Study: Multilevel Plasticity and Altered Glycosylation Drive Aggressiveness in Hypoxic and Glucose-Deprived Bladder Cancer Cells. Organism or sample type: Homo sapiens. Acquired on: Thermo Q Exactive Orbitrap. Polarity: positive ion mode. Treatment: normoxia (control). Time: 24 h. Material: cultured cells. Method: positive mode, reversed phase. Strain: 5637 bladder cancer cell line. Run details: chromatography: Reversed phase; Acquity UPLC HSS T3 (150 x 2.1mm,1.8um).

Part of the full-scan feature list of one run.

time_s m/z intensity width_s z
45 140.9715 1.5e5 5 -
45 189.1598 1.4e5 5 -
45 209.1149 1.3e5 5 -
45 197.0785 1.0e5 5 -
45 309.2034 9.3e4 5 -
45 273.1671 8.5e4 27 -
45 225.1096 7.7e4 5 -
45 267.1929 5.9e4 5 -
46 197.1010 3.6e5 7 -
46 150.0892 1.2e5 8 -
46 260.1968 8.7e4 5 -
46 164.9206 6.3e4 5 -
48 104.1028 3.5e5 5 -
48 106.1116 3.2e5 5 -
48 192.9987 2.7e5 5 -
48 224.0274 2.4e5 4 -
48 196.8780 2.1e5 5 -
49 80.0497 3.0e5 5 -
49 82.9456 2.2e5 6 -
49 76.0401 2.0e5 4 -
49 399.1444 1.1e5 12 -
49 124.9377 9.7e4 6 -
50 158.9221 3.5e5 9 -
50 88.0399 2.6e5 8 -
50 201.9276 2.4e5 6 -
50 129.0661 2.4e5 5 -
50 315.1426 2.2e5 5 -
50 332.0948 2.0e5 5 -
50 278.8807 1.8e5 6 -
50 112.0509 1.1e5 6 -
51 173.0422 3.1e5 4 -
51 210.9327 2.1e5 5 -
51 131.1180 1.5e5 6 -
51 74.0689 6.9e4 13 -
53 386.0468 3.3e5 5 -
53 144.1019 2.2e5 8 -
53 141.0658 2.1e5 5 -
53 97.0289 1.4e5 10 -
53 170.1175 1.2e5 6 -
53 167.1431 7.6e4 8 -
